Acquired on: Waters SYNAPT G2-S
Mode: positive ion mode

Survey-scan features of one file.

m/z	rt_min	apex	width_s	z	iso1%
134.954	0.41	1.2e3	5	-	-
240.233	0.41	1.1e3	6	-	-
696.646	0.41	1.1e3	13	-	-
694.633	0.41	1.1e3	12	-	-
462.253	0.41	9.9e2	6	-	-
247.241	0.41	8.1e2	4	-	-
663.452	0.43	2.8e4	10	1	49
685.434	0.43	5.9e3	10	1	45
607.390	0.43	5.6e3	10	-	-
542.371	0.43	4.5e3	10	2	68
608.389	0.43	3.6e3	12	-	-
605.309	0.43	1.8e3	8	1	40
613.340	0.43	1.6e3	11	-	-
408.128	0.43	1.4e3	10	-	-
495.265	0.43	1.3e3	7	-	-
406.172	0.43	1.1e3	13	-	-
85.101	0.43	1.1e3	9	-	-
637.471	0.43	9.5e2	7	-	-
619.334	0.43	8.2e2	10	-	-
531.407	0.45	4.1e3	12	1	38
806.504	0.45	1.6e3	12	-	-
369.195	0.45	1.4e3	12	-	-
537.355	0.45	1.4e3	16	-	-
392.156	0.45	1.3e3	12	-	-
422.144	0.45	1.3e3	13	-	-
750.405	0.45	1.2e3	21	-	-
183.160	0.45	8.5e2	12	-	-
526.394	0.45	8.0e2	21	-	-
195.161	0.45	7.5e2	12	-	-
135.092	0.45	7.2e2	25	-	-
385.171	0.47	1.6e4	17	1	24
347.224	0.47	4.8e3	14	-	-
556.438	0.47	3.9e3	17	1	44
560.469	0.47	3.7e3	13	1	38
521.420	0.47	3.2e3	17	1	35
216.984	0.47	2.6e3	17	-	-
400.147	0.47	2.1e3	10	-	-
551.327	0.47	1.8e3	10	1	48
371.717	0.47	1.3e3	8	-	-
572.433	0.47	1.2e3	19	-	-
577.334	0.47	1.2e3	9	-	-
509.362	0.47	1.2e3	6	-	-
519.141	0.47	1.1e3	17	-	-
513.396	0.47	1.1e3	12	-	-
71.086	0.47	8.5e2	8	-	-
600.482	0.47	7.9e2	9	-	-
537.394	0.48	5.1e5	14	1	32
515.412	0.48	2.0e5	14	1	33
329.214	0.48	3.4e4	14	1	21
143.016	0.48	9.6e3	14	1	6
599.364	0.48	8.3e3	14	1	32
534.386	0.48	3.9e3	11	2	64
277.183	0.48	2.1e3	8	-	-
632.338	0.48	1.8e3	10	-	-
161.027	0.48	1.4e3	15	-	-
594.414	0.48	1.3e3	16	-	-
193.089	0.48	1.2e3	12	-	-
328.204	0.48	1.2e3	8	-	-
578.337	0.48	8.6e2	8	-	-
580.395	0.48	6.9e2	11	-	-
110.083	0.48	6.1e2	16	-	-
541.873	0.48	5.6e2	7	-	-
558.452	0.52	2.4e3	16	-	-
515.444	0.52	2.4e3	8	-	-
535.379	0.52	2.1e3	10	1	39
161.082	0.52	1.3e3	9	-	-
514.403	0.52	8.9e2	9	-	-
546.454	0.52	8.6e2	13	-	-
195.123	0.52	8.0e2	19	-	-
793.446	0.52	6.4e2	12	-	-
553.368	0.54	1.9e5	21	1	33
647.457	0.54	1.5e4	20	1	49
537.426	0.54	7.6e3	18	-	-
535.383	0.54	2.0e3	11	1	41
576.405	0.54	1.1e3	15	-	-
583.386	0.54	9.8e2	12	-	-
745.294	0.54	7.5e2	8	-	-
209.190	0.54	7.3e2	9	-	-
85.076	0.54	6.9e2	15	-	-
388.253	0.54	5.5e2	8	-	-
554.423	0.55	1.9e3	13	1	42
599.480	0.55	1.5e3	15	-	-
348.228	0.55	1.2e3	12	-	-
556.275	0.55	9.3e2	10	-	-
565.425	0.55	8.0e2	22	-	-
551.351	0.55	7.6e2	15	-	-
420.188	0.55	6.8e2	15	-	-
581.399	0.55	6.3e2	12	-	-
683.598	0.57	1.1e3	8	-	-
442.301	0.57	5.5e2	19	-	-
135.117	0.57	5.3e2	15	-	-
113.071	0.57	4.1e2	10	-	-
577.387	0.59	9.6e2	12	-	-
795.463	0.59	8.4e2	9	-	-
476.164	0.59	5.9e2	9	-	-
247.242	0.59	5.1e2	12	-	-
610.390	0.60	1.0e3	13	-	-
278.834	0.60	5.4e2	12	-	-
836.488	0.60	5.3e2	4	-	-
635.383	0.60	5.1e2	10	-	-
543.443	0.60	5.0e2	7	-	-
174.009	0.60	4.9e2	7	-	-
577.408	0.62	7.0e2	6	-	-
441.800	0.62	6.1e2	14	-	-
121.969	0.64	6.1e2	6	-	-
658.472	0.64	5.4e2	11	-	-
609.386	0.64	5.1e2	12	-	-
130.959	0.64	5.0e2	16	-	-
341.304	0.64	4.4e2	9	-	-
323.225	0.69	6.4e2	15	-	-
795.454	0.69	5.9e2	7	-	-
565.515	0.69	5.4e2	9	-	-
208.157	0.69	5.2e2	10	-	-
311.166	0.69	4.4e2	8	-	-
457.270	0.71	6.4e2	10	-	-
225.112	0.71	4.6e2	9	-	-
518.418	0.72	1.0e3	12	-	-
83.061	0.72	5.0e2	9	-	-
740.463	0.72	4.2e2	7	-	-
458.787	0.74	6.3e2	14	-	-
436.774	0.74	5.1e2	19	-	-
215.126	0.74	4.8e2	11	-	-
706.582	0.74	4.7e2	17	-	-
130.008	0.74	4.2e2	9	-	-
796.614	0.76	7.3e2	7	-	-
585.339	0.76	7.1e2	21	-	-
300.874	0.76	5.5e2	15	-	-
84.938	0.76	4.7e2	11	-	-
230.140	0.78	6.7e2	15	-	-
237.221	0.78	6.3e2	10	-	-
435.198	0.78	5.5e2	8	-	-
252.908	0.78	5.4e2	14	-	-
283.078	0.79	5.4e2	16	-	-
95.086	0.79	5.0e2	10	-	-
477.308	0.79	4.7e2	11	-	-
517.406	0.83	1.3e3	7	-	-
425.326	0.83	5.8e2	11	-	-
113.091	0.85	5.8e2	9	-	-
293.108	0.86	6.9e2	15	-	-
301.859	0.86	4.9e2	8	-	-
